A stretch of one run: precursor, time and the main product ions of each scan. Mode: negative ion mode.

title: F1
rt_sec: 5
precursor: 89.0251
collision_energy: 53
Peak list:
    50.558: 109
    71.014: 343
    87.009: 147
    89.025: 9999
END

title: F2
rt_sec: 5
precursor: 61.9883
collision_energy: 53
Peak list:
    61.988: 9999
END

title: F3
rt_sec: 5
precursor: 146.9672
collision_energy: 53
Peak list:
    61.988: 9999
END

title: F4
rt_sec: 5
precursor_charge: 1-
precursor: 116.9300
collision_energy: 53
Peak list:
    99.927: 9999
    116.930: 6166
END

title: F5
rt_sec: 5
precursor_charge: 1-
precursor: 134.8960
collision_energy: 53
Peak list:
    53.738: 348
    58.790: 359
    99.927: 5493
    134.896: 9999
END

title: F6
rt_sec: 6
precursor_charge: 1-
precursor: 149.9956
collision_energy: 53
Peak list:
    89.112: 3432
    106.006: 5947
    109.887: 3862
    149.996: 9999
END

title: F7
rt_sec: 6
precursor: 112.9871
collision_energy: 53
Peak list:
    54.962: 1258
    68.996: 9999
    96.911: 1369
    98.278: 1285
END

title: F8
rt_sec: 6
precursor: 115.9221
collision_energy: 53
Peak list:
    60.814: 2817
    62.909: 2798
    92.290: 3156
    99.927: 9999
    110.936: 2966
END

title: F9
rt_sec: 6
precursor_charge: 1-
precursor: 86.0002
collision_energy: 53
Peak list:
    50.746: 1617
    55.037: 1512
    60.851: 1700
    66.691: 1706
    74.498: 1820
    86.000: 9999
END

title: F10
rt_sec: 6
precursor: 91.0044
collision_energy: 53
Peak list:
    81.563: 9999
END

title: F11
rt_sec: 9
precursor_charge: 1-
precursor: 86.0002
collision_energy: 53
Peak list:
    54.356: 9999
    59.321: 9281
    66.647: 9120
END

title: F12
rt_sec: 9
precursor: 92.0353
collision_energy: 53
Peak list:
    62.903: 2744
    67.936: 2265
    75.173: 2600
    92.035: 9999
END

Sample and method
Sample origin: Rattus norvegicus
MS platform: Thermo Q Exactive Orbitrap
Treatment: fluoxetine
Time: 3 weeks treatment
Dose: 15 mg/kg/day
Health: control (group housed)
Material: serum
This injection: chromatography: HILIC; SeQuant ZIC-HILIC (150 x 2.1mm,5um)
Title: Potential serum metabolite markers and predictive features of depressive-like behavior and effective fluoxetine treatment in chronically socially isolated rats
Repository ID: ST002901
